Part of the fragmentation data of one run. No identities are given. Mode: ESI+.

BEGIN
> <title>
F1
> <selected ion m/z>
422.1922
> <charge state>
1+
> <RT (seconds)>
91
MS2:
107.0493	100
108.0526	38
109.0548	11
END

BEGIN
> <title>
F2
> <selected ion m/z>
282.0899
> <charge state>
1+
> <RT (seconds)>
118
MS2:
108.0443	12
109.0480	15
122.0709	3
123.0743	2
124.0872	24
125.0907	27
157.0158	2
158.0071	19
159.0103	17
205.0474	3
206.0392	47
207.0429	56
214.1163	10
223.0779	2
269.9542	2
282.0903	100
END

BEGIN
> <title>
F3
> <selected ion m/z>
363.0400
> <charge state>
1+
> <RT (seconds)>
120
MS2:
78.9879	2
84.9599	3
195.9876	3
208.0393	17
216.8914	3
287.2500	3
317.0383	4
335.0486	26
353.0599	100
363.0427	46
END

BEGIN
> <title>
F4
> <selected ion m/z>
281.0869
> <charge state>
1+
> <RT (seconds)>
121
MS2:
92.0496	5
94.0653	2
95.0604	2
108.0445	27
109.0479	3
110.0498	1
110.0601	2
122.0714	4
124.0871	58
125.0906	6
126.0947	2
156.0115	3
157.0151	5
158.0070	41
176.0173	2
188.0279	2
204.0441	6
205.0471	10
206.0393	98
213.1137	9
215.1198	1
281.0872	100
END

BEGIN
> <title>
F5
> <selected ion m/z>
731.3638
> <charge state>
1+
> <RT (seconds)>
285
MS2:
76.1093	2
93.0946	3
97.8618	3
112.0373	3
142.9343	3
178.1235	7
291.1685	7
292.1522	7
345.1784	4
363.1901	40
506.3006	3
523.9798	4
550.2930	14
632.6804	4
731.3624	100
END

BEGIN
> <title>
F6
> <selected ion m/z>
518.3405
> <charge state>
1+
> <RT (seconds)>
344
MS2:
234.0054	1
263.0475	18
319.1096	39
375.1728	100
431.2351	41
452.1300	1
471.2485	1
484.1562	1
487.2989	25
518.3398	7
END

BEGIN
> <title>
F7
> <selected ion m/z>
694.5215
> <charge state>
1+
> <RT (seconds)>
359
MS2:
85.1197	2
86.0966	100
117.0906	2
127.1228	2
132.1025	3
140.1441	3
185.1649	10
186.1492	7
197.0302	2
199.1808	4
213.1598	4
227.1755	3
231.1707	53
344.2541	2
421.3805	26
449.3750	24
466.4043	2
467.3857	3
566.4514	7
580.4721	3
609.9772	2
END

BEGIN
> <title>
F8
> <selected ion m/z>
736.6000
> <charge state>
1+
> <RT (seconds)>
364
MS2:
86.0966	100
101.8520	1
122.0675	1
127.1232	2
132.1019	5
154.1596	2
155.1178	1
199.1805	12
200.1648	3
227.1759	7
245.1862	35
252.8237	1
358.2699	2
427.2913	1
447.3956	14
475.3899	17
492.4194	1
493.4006	4
606.4820	4
691.5718	1
END

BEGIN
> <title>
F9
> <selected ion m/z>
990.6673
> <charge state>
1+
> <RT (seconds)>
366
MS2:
83.0493	10
107.0492	23
149.0599	11
159.0801	2
163.1120	30
203.1423	2
205.1232	11
219.1747	68
323.1490	7
379.2115	3
415.1722	1
471.2017	100
527.2638	37
563.2282	22
583.3271	30
619.2754	4
637.2643	25
639.3904	5
675.3455	4
693.3306	3
695.4507	5
731.4118	4
END

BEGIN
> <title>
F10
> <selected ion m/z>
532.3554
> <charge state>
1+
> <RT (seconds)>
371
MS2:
95.0856	3
124.1111	3
191.9517	3
255.7398	3
263.0457	22
319.1099	46
375.1727	100
375.2161	4
431.2342	54
464.8586	4
487.2972	37
520.8380	4
532.3549	24
END

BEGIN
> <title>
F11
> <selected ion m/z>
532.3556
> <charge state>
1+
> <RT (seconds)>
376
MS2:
83.1121	3
136.1280	4
215.0912	4
261.2763	4
263.0464	23
319.1101	23
375.1727	100
431.2353	34
434.0795	4
452.2414	5
487.2979	22
532.3607	29
END

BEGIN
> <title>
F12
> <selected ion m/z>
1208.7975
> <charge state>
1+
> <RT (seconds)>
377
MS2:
81.9943	2
139.1382	2
159.0809	9
163.1115	3
201.0913	65
203.1076	2
215.1432	9
219.1748	19
220.0283	2
257.1539	100
259.1696	15
259.2746	2
279.2884	2
507.9798	2
642.9178	2
656.9363	2
1188.4904	2
END

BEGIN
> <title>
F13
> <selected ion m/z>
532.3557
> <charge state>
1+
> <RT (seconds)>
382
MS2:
116.8444	5
190.0110	6
231.2036	6
263.0468	13
319.1095	48
375.1718	100
431.2339	41
439.1261	6
452.5509	7
471.1294	6
487.2988	27
532.3557	29
END

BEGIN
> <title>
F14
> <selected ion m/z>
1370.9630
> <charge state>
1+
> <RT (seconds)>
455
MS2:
136.0446	1
267.2791	1
327.0799	3
383.1409	19
439.2041	49
495.2667	100
495.3396	3
551.3290	57
607.3914	42
663.4542	64
708.5059	6
1051.8396	2
END

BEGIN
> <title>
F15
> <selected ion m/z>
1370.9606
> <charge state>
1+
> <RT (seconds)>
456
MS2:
180.0190	1
327.0785	2
328.9130	1
383.1407	18
439.2040	44
442.5227	1
495.2664	100
551.3292	58
607.3914	56
663.4545	86
708.5095	7
817.0682	1
1311.1360	2
END

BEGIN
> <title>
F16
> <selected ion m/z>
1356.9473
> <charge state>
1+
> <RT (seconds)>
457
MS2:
80.9764	3
181.1190	3
323.1826	3
383.1400	21
439.2034	44
469.8776	3
495.2662	100
519.5233	3
551.3284	51
587.1316	3
607.3923	41
663.4567	54
913.3205	3
1144.8772	3
END

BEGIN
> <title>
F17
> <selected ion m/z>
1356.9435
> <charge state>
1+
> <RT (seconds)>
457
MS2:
270.1498	5
296.0273	4
356.7663	5
383.1409	16
439.2038	51
463.9590	4
495.2666	100
551.3270	51
607.3929	49
663.4560	69
END

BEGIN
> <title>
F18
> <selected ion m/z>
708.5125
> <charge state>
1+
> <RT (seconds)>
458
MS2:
327.0783	13
383.1411	30
439.2038	54
495.2663	100
551.3290	56
596.4724	1
607.3918	68
663.4546	49
END

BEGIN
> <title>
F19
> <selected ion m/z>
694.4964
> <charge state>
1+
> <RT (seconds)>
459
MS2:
226.1543	1
280.9748	1
327.0778	13
383.1411	26
439.2038	55
495.2665	100
551.2444	2
551.3286	52
552.4238	1
607.3920	40
607.4886	1
657.5745	1
663.4551	35
END

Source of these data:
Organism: Cucumis melo
Acquired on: Q Exactive
Study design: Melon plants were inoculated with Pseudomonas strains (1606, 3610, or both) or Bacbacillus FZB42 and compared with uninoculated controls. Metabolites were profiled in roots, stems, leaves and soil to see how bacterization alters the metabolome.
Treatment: Pseudomonas 1606
Material: root
Dataset: bacterized plants
Tags: Bacterized plants
